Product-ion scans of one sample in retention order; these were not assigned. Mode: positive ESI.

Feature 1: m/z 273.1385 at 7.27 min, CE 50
# peak_mz Abund
92.5495 135
228.4180 999

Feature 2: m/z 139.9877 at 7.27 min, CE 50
# peak_mz Abund
43.7912 638
55.5527 819
94.0507 749
116.9724 999

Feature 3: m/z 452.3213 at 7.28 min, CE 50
# peak_mz Abund
89.0596 999
155.0699 739
289.8051 520
293.1613 544

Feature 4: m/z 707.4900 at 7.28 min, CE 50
# peak_mz Abund
94.2881 233
94.6432 250
131.9906 203
144.8224 269
164.7187 211
228.4035 999
228.4364 669

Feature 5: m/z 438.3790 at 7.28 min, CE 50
# peak_mz Abund
100.8591 765
121.8412 870
215.2031 897
346.9918 999
420.8024 774

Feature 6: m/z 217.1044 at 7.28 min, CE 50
# peak_mz Abund
52.3518 954
54.5735 599
71.6344 746
72.0808 999
89.3641 624
106.2503 651
125.4802 761

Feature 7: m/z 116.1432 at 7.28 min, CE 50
# peak_mz Abund
70.0650 999

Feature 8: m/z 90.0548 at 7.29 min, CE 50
# peak_mz Abund
44.0494 999

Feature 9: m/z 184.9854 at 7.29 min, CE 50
# peak_mz Abund
48.2480 999
54.5683 889
55.8432 935
60.3501 865
62.5207 883
68.5341 979
73.3261 983
144.6218 816
170.0591 945

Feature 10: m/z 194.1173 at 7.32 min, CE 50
# peak_mz Abund
44.9002 456
77.1293 488
135.0440 999
156.2147 531

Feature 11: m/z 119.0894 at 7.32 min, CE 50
# peak_mz Abund
66.8274 999
68.2949 876

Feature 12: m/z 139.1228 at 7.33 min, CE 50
# peak_mz Abund
70.0652 740
74.1651 553
75.3876 510
97.3352 619
139.1232 999

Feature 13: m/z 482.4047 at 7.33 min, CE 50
# peak_mz Abund
101.8365 72
111.4065 61
148.3583 62
228.3947 153
228.4250 999
268.6730 67

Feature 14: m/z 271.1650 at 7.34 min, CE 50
# peak_mz Abund
59.5590 212
70.6801 188
84.0212 234
109.3342 178
144.6346 189
228.4177 999

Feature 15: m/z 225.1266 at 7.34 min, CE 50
# peak_mz Abund
84.0447 884
89.8547 793
92.5208 999
104.5822 844
116.9485 816

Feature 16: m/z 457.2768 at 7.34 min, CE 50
# peak_mz Abund
50.5680 479
63.6196 408
65.5907 532
98.2177 459
126.3636 477
161.7588 480
190.7173 473
228.4185 999
276.6396 450
308.0566 494

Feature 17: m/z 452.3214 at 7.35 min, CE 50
# peak_mz Abund
54.4064 251
89.0597 449
155.9990 243
228.4189 999
376.2492 358

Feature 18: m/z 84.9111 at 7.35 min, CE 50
# peak_mz Abund
41.8368 256
62.5724 270
63.0960 270
73.7736 274
84.9111 999

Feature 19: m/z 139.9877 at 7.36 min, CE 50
# peak_mz Abund
41.1750 796
41.5312 872
43.6697 999
74.0313 849
82.6778 952

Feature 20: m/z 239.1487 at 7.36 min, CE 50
# peak_mz Abund
72.1065 473
228.4289 999

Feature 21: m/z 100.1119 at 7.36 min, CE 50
# peak_mz Abund
56.5405 999

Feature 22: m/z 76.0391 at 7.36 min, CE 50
# peak_mz Abund
44.2902 999
49.1168 770
49.4792 804

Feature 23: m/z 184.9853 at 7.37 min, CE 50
# peak_mz Abund
52.0019 944
54.5536 910
62.3074 999
71.4351 971

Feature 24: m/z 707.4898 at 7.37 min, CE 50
# peak_mz Abund
211.1272 756
213.9876 752
516.7571 877
694.7922 999

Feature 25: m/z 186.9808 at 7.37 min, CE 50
# peak_mz Abund
50.0012 738
58.7867 957
61.2520 840
97.2134 796
121.7814 774
137.7437 999

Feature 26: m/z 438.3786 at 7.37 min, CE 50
# peak_mz Abund
55.6879 153
228.4253 999
322.0828 171
380.6978 179
421.1131 171

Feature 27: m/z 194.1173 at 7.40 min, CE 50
# peak_mz Abund
106.2121 379
135.0440 999
147.6238 403

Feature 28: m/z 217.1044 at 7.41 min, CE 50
# peak_mz Abund
62.8279 763
66.3238 890
72.0809 999

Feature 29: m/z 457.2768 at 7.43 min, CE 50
# peak_mz Abund
180.2451 245
193.7346 263
228.4141 999
371.6517 263

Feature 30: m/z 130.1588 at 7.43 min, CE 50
# peak_mz Abund
43.1653 210
47.6956 190
84.0443 999
84.0809 735
94.3219 203

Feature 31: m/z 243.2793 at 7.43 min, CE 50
# peak_mz Abund
51.5331 169
58.0650 203
59.5523 173
70.8751 162
117.2527 191
132.7421 155
228.3991 424
228.4300 999

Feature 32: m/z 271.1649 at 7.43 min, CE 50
# peak_mz Abund
181.4133 258
189.0137 380
199.2378 299
228.4189 999

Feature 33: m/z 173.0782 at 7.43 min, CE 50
# peak_mz Abund
46.9562 999
54.7296 879
58.1765 910
95.3293 965
149.3910 945
151.3373 963
155.8887 891

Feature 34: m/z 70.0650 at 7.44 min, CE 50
# peak_mz Abund
43.3038 30
70.0650 999

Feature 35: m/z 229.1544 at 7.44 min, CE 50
# peak_mz Abund
70.0650 999

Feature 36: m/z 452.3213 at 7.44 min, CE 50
# peak_mz Abund
80.0269 318
130.9793 297
228.4070 999

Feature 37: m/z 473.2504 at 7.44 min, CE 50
# peak_mz Abund
78.0948 787
124.6541 676
180.3244 659
228.4061 986
228.4293 999

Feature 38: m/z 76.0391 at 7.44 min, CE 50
# peak_mz Abund
44.6915 695
69.0229 999

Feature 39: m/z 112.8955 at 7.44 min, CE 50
# peak_mz Abund
44.4517 808
48.1959 927
49.0007 999
98.4649 923

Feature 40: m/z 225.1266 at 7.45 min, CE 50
# peak_mz Abund
103.7592 908
213.7327 999

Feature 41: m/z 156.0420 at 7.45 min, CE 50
# peak_mz Abund
43.9788 706
48.3248 817
50.7703 817
62.0305 720
110.0713 999

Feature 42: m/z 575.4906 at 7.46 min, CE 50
# peak_mz Abund
70.0347 164
102.9933 172
182.2645 182
228.4172 999
507.8761 205

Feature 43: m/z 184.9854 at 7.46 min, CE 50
# peak_mz Abund
71.2492 963
100.8901 854
148.4538 999
152.4807 959

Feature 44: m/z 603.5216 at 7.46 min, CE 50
# peak_mz Abund
67.7501 192
83.4872 259
228.4125 999
312.6515 185
565.4191 199

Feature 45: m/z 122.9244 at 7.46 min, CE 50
# peak_mz Abund
43.7582 917
60.4404 999

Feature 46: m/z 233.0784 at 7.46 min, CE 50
# peak_mz Abund
210.0455 931
218.8754 914
220.8401 970
223.8016 999

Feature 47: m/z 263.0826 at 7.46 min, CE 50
# peak_mz Abund
70.0653 847
101.4400 515
228.4202 999
239.7072 484

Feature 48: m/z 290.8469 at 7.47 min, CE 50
# peak_mz Abund
63.9590 254
69.2158 284
85.4756 308
101.4681 266
107.7580 270
120.1682 298
122.9245 654
203.9346 293
228.4114 999
228.4383 352

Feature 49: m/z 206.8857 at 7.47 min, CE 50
# peak_mz Abund
147.2775 999

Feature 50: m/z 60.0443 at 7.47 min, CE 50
# peak_mz Abund
43.0177 455
60.0443 999

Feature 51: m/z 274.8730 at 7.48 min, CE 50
# peak_mz Abund
58.5077 135
83.3337 150
83.4495 141
85.3091 132
85.8918 140
94.8865 203
110.1814 138
114.3452 183
228.4177 999
270.5181 146

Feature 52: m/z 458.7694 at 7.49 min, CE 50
# peak_mz Abund
60.3569 248
61.5893 314
65.5063 282
84.4345 255
118.0710 263
122.7127 290
122.9246 668
218.2788 278
228.4094 999

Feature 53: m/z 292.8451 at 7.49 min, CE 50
# peak_mz Abund
56.1909 373
92.2107 351
95.2469 380
182.3697 370
228.4031 999
228.4337 958

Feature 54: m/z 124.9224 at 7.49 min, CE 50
# peak_mz Abund
40.9613 999
41.4688 468
43.3294 448
50.0952 444
66.5101 538
114.9460 517
117.3350 552

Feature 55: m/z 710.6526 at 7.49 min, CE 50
# peak_mz Abund
122.9242 999
353.8655 504
381.7260 516
490.6572 525
702.9182 512

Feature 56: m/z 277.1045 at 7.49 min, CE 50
# peak_mz Abund
51.4509 68
52.8291 63
228.3959 308
228.4280 999

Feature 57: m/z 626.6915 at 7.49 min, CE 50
# peak_mz Abund
94.9809 442
105.5294 418
116.3213 415
132.3543 553
228.4034 999
228.4324 724
616.0056 463

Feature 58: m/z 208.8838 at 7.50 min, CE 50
# peak_mz Abund
47.6693 705
71.9453 722
84.0443 834
115.7570 653
124.9205 999

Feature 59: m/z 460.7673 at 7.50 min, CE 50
# peak_mz Abund
123.0861 333
129.6747 304
177.3717 319
212.0801 269
228.4189 999

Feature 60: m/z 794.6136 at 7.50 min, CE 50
# peak_mz Abund
122.9245 999
206.8864 467
294.8968 378
497.3951 344
555.0812 377

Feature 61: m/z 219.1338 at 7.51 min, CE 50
# peak_mz Abund
56.1611 999

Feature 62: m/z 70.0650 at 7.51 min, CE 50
# peak_mz Abund
70.0651 999

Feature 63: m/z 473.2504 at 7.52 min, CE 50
# peak_mz Abund
103.3804 226
167.7459 225
228.4065 999
228.4385 399
263.0516 243
363.6972 250

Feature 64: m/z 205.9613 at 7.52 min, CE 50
# peak_mz Abund
48.0575 813
48.5853 828
77.2461 928
90.9178 882
96.5577 841
105.5754 999
117.3273 906
121.6169 904

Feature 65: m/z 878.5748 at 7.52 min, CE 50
# peak_mz Abund
122.9249 999
206.8851 829
358.3454 655
358.4032 516

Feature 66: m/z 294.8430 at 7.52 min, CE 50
# peak_mz Abund
69.9757 838
121.0331 859
200.0412 999
222.0060 858

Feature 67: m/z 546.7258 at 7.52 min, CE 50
# peak_mz Abund
128.3645 74
220.0309 65
228.4177 999
228.4443 138
240.4031 64
264.8101 64
278.3945 81
421.5415 75

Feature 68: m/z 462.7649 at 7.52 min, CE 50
# peak_mz Abund
120.6154 70
154.3747 71
197.5596 77
228.4105 999
246.5116 86
354.0943 79

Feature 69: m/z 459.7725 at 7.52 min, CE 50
# peak_mz Abund
61.4128 182
71.4449 153
115.4901 155
122.9246 169
123.5967 166
149.5928 160
228.3976 246
228.4283 999
257.2237 162
379.1722 160

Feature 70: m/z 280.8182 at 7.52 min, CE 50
# peak_mz Abund
63.4889 87
94.9088 98
118.4477 99
129.2050 95
193.0313 107
228.4100 999
228.4411 141
228.8587 106

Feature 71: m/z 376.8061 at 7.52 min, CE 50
# peak_mz Abund
79.4805 138
86.1451 146
93.1940 142
96.9656 135
120.5091 129
129.8242 141
228.4177 999

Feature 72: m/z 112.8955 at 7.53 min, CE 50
# peak_mz Abund
41.9290 877
54.6553 835
55.6891 999
70.0552 969
72.5806 925
93.9348 958
94.5566 823

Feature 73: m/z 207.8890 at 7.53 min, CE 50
# peak_mz Abund
48.8222 858
58.0648 849
70.2715 977
78.6759 865
94.9962 861
123.3971 804
138.1988 874
140.7811 864
161.3060 819
202.2383 999

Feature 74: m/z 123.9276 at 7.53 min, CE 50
# peak_mz Abund
42.9212 956
45.0124 962
52.0645 922
57.9178 897
62.0177 989
74.9152 898
81.0263 904
90.9405 999
94.9532 951
112.0743 879

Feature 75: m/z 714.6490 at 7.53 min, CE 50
# peak_mz Abund
131.0840 863
168.0458 931
172.0852 900
610.5523 897
711.5363 999

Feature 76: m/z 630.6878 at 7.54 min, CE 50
# peak_mz Abund
87.0403 837
146.1258 922
220.8790 823
296.2866 978
624.1066 999

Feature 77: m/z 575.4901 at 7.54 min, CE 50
# peak_mz Abund
61.9847 187
81.9880 239
94.8728 205
203.4966 188
228.4266 999
251.3579 202
264.5147 200
390.4949 247

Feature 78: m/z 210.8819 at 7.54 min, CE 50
# peak_mz Abund
56.4382 999
70.1496 785
73.8116 719
77.2638 795
84.9426 770
92.3880 778
97.3669 755
149.5206 859

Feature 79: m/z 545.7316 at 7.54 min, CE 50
# peak_mz Abund
117.9292 42
147.1965 41
211.2431 40
228.4109 999
356.4831 42

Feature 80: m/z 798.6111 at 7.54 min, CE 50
# peak_mz Abund
94.1378 71
122.9243 71
143.6458 62
228.4174 999
259.7735 61

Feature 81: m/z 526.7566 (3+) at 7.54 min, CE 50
# peak_mz Abund
168.0825 359
228.4173 999
575.9536 382

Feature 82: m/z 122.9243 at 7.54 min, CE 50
# peak_mz Abund
92.4781 999
109.9819 823

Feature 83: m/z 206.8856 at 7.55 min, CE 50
# peak_mz Abund
95.4892 48
122.9245 999
139.2657 56
173.3507 54

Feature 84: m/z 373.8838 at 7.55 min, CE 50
# peak_mz Abund
68.2726 134
113.5005 138
145.6289 131
201.9448 120
228.2120 118
228.4107 999

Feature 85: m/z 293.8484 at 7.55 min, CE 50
# peak_mz Abund
50.2819 425
95.2479 501
130.1245 506
228.4133 999

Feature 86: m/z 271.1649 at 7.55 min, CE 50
# peak_mz Abund
53.8037 173
57.7076 168
59.0164 169
64.8260 197
66.9730 143
69.7648 170
110.3721 167
228.4248 999

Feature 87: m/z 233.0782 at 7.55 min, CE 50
# peak_mz Abund
55.0729 433
127.1966 394
223.1296 418
228.4261 999

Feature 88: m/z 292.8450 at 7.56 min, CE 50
# peak_mz Abund
122.9246 961
124.9222 999
162.9756 168

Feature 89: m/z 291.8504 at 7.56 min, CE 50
# peak_mz Abund
52.0261 240
61.0782 237
67.2852 277
122.9244 319
147.6623 232
149.2313 282
170.7511 276
178.5421 280
228.4139 999

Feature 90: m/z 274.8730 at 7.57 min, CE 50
# peak_mz Abund
56.2987 640
93.4744 625
201.3718 764
217.6634 627
228.4138 999
245.6683 743

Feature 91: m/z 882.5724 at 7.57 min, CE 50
# peak_mz Abund
122.9253 824
206.8872 999
423.2128 812
644.4011 948

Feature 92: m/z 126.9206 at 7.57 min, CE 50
# peak_mz Abund
68.4741 733
69.7765 813
70.1975 698
87.3259 999
113.4276 845
123.5375 825

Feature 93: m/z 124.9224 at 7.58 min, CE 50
# peak_mz Abund
40.9612 999
48.2612 55
55.6265 65
59.5339 62
60.9773 61
71.9377 72
84.2774 55

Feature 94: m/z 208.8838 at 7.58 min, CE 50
# peak_mz Abund
70.0650 999
84.0446 370
122.9244 428
124.9227 601
151.9526 358

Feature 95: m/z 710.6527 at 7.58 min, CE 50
# peak_mz Abund
122.9244 999
206.8868 533
218.0539 134
290.8451 181

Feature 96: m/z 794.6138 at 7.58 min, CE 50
# peak_mz Abund
122.9244 999
168.1887 90
206.8850 567
229.2542 93
255.7135 93
290.8448 116
408.4280 106
713.0939 114

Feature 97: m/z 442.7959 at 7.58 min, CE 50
# peak_mz Abund
100.0503 951
273.7378 957
280.9941 950
325.2019 999

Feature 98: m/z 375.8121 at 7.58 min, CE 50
# peak_mz Abund
53.3883 186
58.2212 156
75.4327 188
92.1776 175
155.7101 185
228.3951 333
228.4263 999

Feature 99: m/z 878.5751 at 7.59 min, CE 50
# peak_mz Abund
122.9243 999
189.1618 165
206.8858 461
290.8473 484
309.2053 162
327.3718 172
444.7265 154
814.2590 184

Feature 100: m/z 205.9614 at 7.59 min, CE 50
# peak_mz Abund
61.8006 999

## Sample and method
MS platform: Thermo Orbitrap Exploris 240
Run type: blank
Run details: material: Bacterial cells
Study: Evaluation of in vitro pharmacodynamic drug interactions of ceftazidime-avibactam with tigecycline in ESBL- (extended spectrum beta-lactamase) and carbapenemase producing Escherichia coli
